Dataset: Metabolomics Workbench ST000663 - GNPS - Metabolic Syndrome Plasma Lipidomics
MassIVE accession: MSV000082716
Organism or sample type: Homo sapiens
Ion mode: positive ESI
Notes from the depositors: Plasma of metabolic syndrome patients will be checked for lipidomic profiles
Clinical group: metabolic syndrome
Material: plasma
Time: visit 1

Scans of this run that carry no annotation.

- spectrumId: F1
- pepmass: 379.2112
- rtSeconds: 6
mz;Rel. Int.
149.022;106
172.942;181
198.960;50
214.954;999
216.947;52
232.963;202
256.964;237
256.998;64
258.942;58
258.960;227
275.013;94
276.954;87
276.976;93
318.997;57

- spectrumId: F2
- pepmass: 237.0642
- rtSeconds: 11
mz;Rel. Int.
54.985;49
98.970;999
116.961;117
116.979;83
158.987;615
159.024;255
176.996;114
177.031;82
195.025;104
219.007;56
219.042;109

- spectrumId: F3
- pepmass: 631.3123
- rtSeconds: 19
mz;Rel. Int.
155.061;540
173.071;547
217.094;999
261.117;137
316.133;124
345.133;238
389.160;359
424.182;129
433.182;774
477.208;288
527.727;137
605.246;280
613.757;147
622.765;224

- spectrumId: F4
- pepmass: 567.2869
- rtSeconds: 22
mz;Rel. Int.
98.920;162
217.106;155
244.955;326
260.927;951
262.925;866
284.971;225
344.986;149
386.744;177
386.913;169
402.883;729
424.933;218
426.933;434
484.887;999
567.285;189

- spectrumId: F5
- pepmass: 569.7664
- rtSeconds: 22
mz;Rel. Int.
112.896;710
136.937;497
151.041;627
155.065;635
173.081;335
264.924;277
269.000;418
276.901;849
278.902;639
416.859;347
433.205;885
444.194;179
532.965;392
552.255;999

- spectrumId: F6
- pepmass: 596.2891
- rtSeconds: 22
mz;Rel. Int.
112.896;470
136.938;489
217.108;707
218.947;393
276.899;487
292.044;811
300.943;362
316.923;999
433.205;700
455.191;405
464.950;491
560.090;629
561.240;360
596.286;973

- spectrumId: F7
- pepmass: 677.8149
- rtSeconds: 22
mz;Rel. Int.
112.896;696
114.892;551
270.838;616
276.900;467
292.897;480
293.877;641
300.954;487
307.004;492
316.923;999
340.041;345
389.018;738
496.902;417
668.692;484
677.819;974

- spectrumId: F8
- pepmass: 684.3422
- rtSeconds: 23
mz;Rel. Int.
217.106;171
292.883;120
307.009;129
389.182;152
433.209;291
544.123;115
561.230;125
561.256;133
602.082;215
605.274;138
649.298;373
649.318;152
667.307;118
684.345;999

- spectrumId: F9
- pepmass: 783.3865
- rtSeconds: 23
mz;Rel. Int.
275.064;208
291.038;682
307.012;203
357.077;78
373.040;149
439.073;302
448.974;97
455.045;999
521.068;95
537.057;159
603.075;80
619.048;789
625.108;114
701.052;569

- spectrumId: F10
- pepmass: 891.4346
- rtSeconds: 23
mz;Rel. Int.
300.951;627
307.012;900
309.021;579
448.976;629
464.960;403
471.027;310
546.955;999
661.177;509
726.943;918
727.248;415
792.789;309
793.331;495
831.156;507
891.445;619

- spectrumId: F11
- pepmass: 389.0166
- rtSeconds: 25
mz;Rel. Int.
291.039;105
307.013;999
389.017;178

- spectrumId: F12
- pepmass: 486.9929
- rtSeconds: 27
mz;Rel. Int.
136.945;51
144.927;35
307.014;999
389.012;177
486.999;205

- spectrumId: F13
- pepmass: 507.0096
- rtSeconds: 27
mz;Rel. Int.
112.100;10
151.124;25
160.905;9
187.100;110
189.096;26
285.067;16
285.082;7
287.073;11
395.037;103
397.043;105
507.011;999

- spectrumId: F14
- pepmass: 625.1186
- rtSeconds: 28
mz;Rel. Int.
160.900;159
172.977;494
176.874;999
291.040;641
294.922;645
307.012;987
360.952;952
400.890;376
486.906;829
564.894;298
564.908;893

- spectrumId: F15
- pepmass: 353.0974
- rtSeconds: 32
mz;Rel. Int.
112.893;71
353.101;999

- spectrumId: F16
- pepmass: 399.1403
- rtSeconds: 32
mz;Rel. Int.
136.936;36
256.960;92
274.982;11
301.201;35
317.115;60
317.142;12
338.968;345
356.970;13
381.973;53
399.144;999

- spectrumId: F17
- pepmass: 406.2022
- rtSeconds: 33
mz;Rel. Int.
115.125;35
119.060;42
195.090;69
212.118;340
284.017;65
302.030;124
309.049;44
324.092;40
346.022;999
347.026;41
347.172;46
362.005;42
389.188;272
406.201;798

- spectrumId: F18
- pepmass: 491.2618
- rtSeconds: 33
mz;Rel. Int.
59.062;69
59.069;139
409.216;182
491.263;999

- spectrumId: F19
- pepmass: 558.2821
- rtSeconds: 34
mz;Rel. Int.
139.015;168
143.118;343
144.174;775
155.066;83
347.225;75
389.173;79
415.223;218
438.206;84
454.171;85
493.035;119
498.204;238
541.031;352
549.765;157
558.277;999

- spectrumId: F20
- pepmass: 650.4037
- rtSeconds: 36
mz;Rel. Int.
119.088;107
219.174;781
236.157;26
415.212;409
432.240;236
437.184;33
437.200;123
438.190;41
453.162;29
454.166;55
516.112;25
650.406;999

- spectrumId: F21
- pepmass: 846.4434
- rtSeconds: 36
mz;Rel. Int.
119.087;131
135.081;46
281.140;94
415.212;999
432.239;421
846.442;150

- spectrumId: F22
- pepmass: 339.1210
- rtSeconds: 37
mz;Rel. Int.
98.976;12
98.987;18
116.986;26
133.068;28
158.995;146
177.009;57
219.021;131
219.050;36
278.958;31
339.121;999

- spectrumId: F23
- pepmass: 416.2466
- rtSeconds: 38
mz;Rel. Int.
91.054;31
119.086;999
120.090;583
135.081;62
136.084;39

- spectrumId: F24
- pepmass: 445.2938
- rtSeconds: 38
mz;Rel. Int.
95.088;24
121.099;50
145.104;55
157.101;88
159.115;90
169.099;48
225.160;82
253.196;309
271.206;632
385.120;48
399.295;24
409.270;93
427.290;164
445.300;999

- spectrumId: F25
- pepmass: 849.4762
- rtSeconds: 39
mz;Rel. Int.
119.087;193
120.089;88
135.081;60
281.138;61
282.143;65
283.145;44
415.213;491
416.217;999
417.219;969
418.223;462
432.239;225
433.241;444
434.244;461
435.247;190

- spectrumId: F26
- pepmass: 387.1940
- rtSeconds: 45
mz;Rel. Int.
175.016;414
227.050;45
231.076;48
275.067;95
314.124;64
331.131;999
370.187;68
387.193;777

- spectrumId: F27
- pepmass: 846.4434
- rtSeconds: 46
mz;Rel. Int.
119.087;106
135.081;31
281.139;68
415.213;999
432.240;317
846.441;115

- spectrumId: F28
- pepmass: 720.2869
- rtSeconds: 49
mz;Rel. Int.
158.977;79
275.039;670
306.082;999
720.285;662

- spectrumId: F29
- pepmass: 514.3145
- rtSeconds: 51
mz;Rel. Int.
83.087;27
100.112;245
119.084;112
189.022;26
229.056;44
281.135;42
323.176;28
379.117;30
415.214;211
454.165;228
454.884;33
458.182;107
472.158;33
514.321;999

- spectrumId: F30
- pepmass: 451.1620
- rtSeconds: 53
mz;Rel. Int.
98.985;148
208.953;70
209.954;57
210.950;109
320.921;56
321.926;140
323.917;78
331.135;120
377.097;74
387.188;41
395.104;136
433.150;84
433.889;999
451.161;515

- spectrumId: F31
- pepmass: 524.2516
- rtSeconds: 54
mz;Rel. Int.
331.131;150
377.092;69
387.193;102
395.103;220
433.156;108
451.164;999
507.227;43
524.254;71

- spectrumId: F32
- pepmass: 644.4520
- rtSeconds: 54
mz;Rel. Int.
230.248;999
644.456;254

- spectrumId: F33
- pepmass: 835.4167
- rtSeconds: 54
mz;Rel. Int.
421.215;999
437.193;258
835.416;386

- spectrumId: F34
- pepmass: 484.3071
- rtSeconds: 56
mz;Rel. Int.
88.113;546
100.110;42
225.125;38
389.352;39
395.210;129
403.364;166
413.341;172
416.220;23
424.109;41
431.298;29
431.354;241
449.362;181
467.375;126
484.309;999

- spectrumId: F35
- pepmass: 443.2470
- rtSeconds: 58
mz;Rel. Int.
59.062;999
119.089;574
147.118;877
172.951;86
263.130;320
279.063;439
341.001;121
382.988;386
383.203;386
407.369;398
443.241;533

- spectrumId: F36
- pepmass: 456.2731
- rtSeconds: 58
mz;Rel. Int.
59.063;356
88.111;288
119.085;500
261.111;175
320.914;258
337.209;199
403.325;362
421.326;999
421.351;222
438.878;151
439.227;529
439.243;227
439.262;151
439.353;227

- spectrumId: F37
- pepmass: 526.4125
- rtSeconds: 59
mz;Rel. Int.
249.181;88
272.258;999
333.134;61
378.099;55
389.198;51
396.104;83
397.102;163
452.163;68
452.176;59
453.171;543
473.364;55
491.370;111
509.235;66
509.382;72

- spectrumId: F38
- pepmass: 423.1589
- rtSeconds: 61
mz;Rel. Int.
85.027;13
214.988;42
284.025;36
302.968;25
346.005;40
346.028;120
350.106;141
363.087;27
406.162;196
423.155;999

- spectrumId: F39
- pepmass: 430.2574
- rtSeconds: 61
mz;Rel. Int.
69.035;37
88.112;117
111.044;31
119.085;96
133.064;999
133.099;77
251.126;189
261.116;108
263.138;265
279.124;714
413.198;987

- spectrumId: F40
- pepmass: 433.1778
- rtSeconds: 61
mz;Rel. Int.
98.983;68
119.084;654
120.090;191
135.079;242
136.083;113
147.063;94
208.955;51
210.950;51
281.141;65
282.138;131
322.929;56
415.208;166
416.212;999
433.172;162

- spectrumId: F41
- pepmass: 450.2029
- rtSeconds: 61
mz;Rel. Int.
98.983;38
119.085;416
135.079;55
208.954;77
210.949;66
210.955;40
320.914;57
322.912;75
349.095;40
432.884;390
433.175;999

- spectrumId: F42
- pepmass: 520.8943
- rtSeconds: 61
mz;Rel. Int.
75.000;75
93.010;333
98.984;902
184.069;352
185.080;823
186.069;353
208.951;999
217.104;127
318.931;463
344.312;641
450.321;183
503.235;775
520.888;887

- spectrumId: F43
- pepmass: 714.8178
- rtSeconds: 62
mz;Rel. Int.
133.064;30
172.977;91
174.977;44
184.074;145
272.257;999
284.945;67
313.224;58
416.248;54
714.824;218

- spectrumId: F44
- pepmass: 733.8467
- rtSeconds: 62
mz;Rel. Int.
172.975;107
174.971;50
284.946;101
286.939;38
394.913;73
396.909;118
398.906;40
716.817;999
733.845;170

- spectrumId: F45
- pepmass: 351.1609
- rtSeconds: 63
mz;Rel. Int.
133.029;52
133.066;46
193.066;714
202.073;48
206.114;33
221.062;135
231.084;285
233.056;165
258.258;82
259.081;91
277.084;999
277.109;104
279.160;95
295.104;117

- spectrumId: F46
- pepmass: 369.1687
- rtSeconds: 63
mz;Rel. Int.
133.065;323
145.100;172
173.095;134
193.063;240
194.067;432
204.092;106
219.104;109
234.056;127
234.073;57
260.070;119
273.176;92
278.092;999
352.157;243
352.180;139

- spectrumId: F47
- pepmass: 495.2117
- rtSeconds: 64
mz;Rel. Int.
104.108;12
125.002;39
184.073;335
185.074;44
216.945;34
361.102;83
374.943;119
435.182;55
477.310;38
495.212;999

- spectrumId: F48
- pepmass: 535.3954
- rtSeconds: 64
mz;Rel. Int.
170.150;514
288.027;155
339.243;168
414.952;999
453.182;194
463.231;147
474.987;149
475.141;50
500.388;204
517.376;52
517.395;208
518.224;260
518.249;52
535.388;777

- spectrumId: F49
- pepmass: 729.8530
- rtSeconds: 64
mz;Rel. Int.
172.976;161
272.259;125
273.262;89
282.946;140
284.937;53
392.916;125
394.914;93
430.885;52
712.829;999
729.855;173

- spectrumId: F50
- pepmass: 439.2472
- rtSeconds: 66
mz;Rel. Int.
115.052;68
119.086;999
133.067;201
214.954;640
232.974;48
256.957;196
256.972;101
261.115;646
336.969;232
422.335;260
439.249;862

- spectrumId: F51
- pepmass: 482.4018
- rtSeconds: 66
mz;Rel. Int.
173.130;108
184.071;726
283.172;126
293.244;205
387.332;118
393.316;208
401.344;255
411.331;152
422.226;507
423.121;123
429.336;972
447.345;999
465.359;851
482.398;230

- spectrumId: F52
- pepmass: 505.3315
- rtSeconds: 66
mz;Rel. Int.
259.200;423
265.140;999
301.154;152
325.212;158
423.143;541
487.911;774
488.408;194

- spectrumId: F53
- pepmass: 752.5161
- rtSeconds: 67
mz;Rel. Int.
233.117;23
261.104;24
265.186;24
339.177;189
339.230;41
353.225;21
356.202;43
397.196;125
439.237;31
456.278;32
457.265;40
474.291;82
735.477;150
752.513;999

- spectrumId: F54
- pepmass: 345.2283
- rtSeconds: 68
mz;Rel. Int.
103.040;188
119.087;631
120.089;313
164.999;113
173.085;162
199.022;162
208.106;102
285.170;238
291.195;120
327.230;128
328.080;999
328.100;96
328.209;351
345.233;126

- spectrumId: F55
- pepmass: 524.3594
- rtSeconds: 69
mz;Rel. Int.
71.088;50
121.064;59
133.087;187
184.076;29
247.209;17
331.137;98
353.210;41
420.075;88
451.168;462
515.851;123
515.873;74
524.362;999

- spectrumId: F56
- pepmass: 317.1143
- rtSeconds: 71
mz;Rel. Int.
98.980;69
118.919;28
134.105;30
196.913;55
196.939;37
196.955;73
212.151;38
214.965;13
256.964;276
274.981;159
282.250;88
300.204;30
300.248;105
317.116;999

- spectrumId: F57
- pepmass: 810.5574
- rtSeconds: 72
mz;Rel. Int.
263.127;83
291.231;21
397.202;672
414.227;36
793.524;121
810.559;999

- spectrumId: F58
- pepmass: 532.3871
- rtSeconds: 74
mz;Rel. Int.
104.107;13
133.083;16
233.190;16
244.171;13
262.177;25
277.214;38
321.243;12
359.213;12
403.236;31
473.205;79
489.275;11
514.387;28
515.358;137
532.393;999

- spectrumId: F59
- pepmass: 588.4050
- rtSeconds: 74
mz;Rel. Int.
89.061;31
121.063;36
133.084;75
177.108;14
245.186;102
279.163;18
289.221;65
333.251;99
397.193;43
447.253;184
571.362;156
571.385;408
588.413;999

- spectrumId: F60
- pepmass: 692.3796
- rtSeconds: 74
mz;Rel. Int.
119.086;67
133.069;45
149.023;321
157.096;49
205.085;353
223.095;39
263.126;254
279.159;967
296.190;75
397.199;999
414.223;44
485.199;38
692.370;103
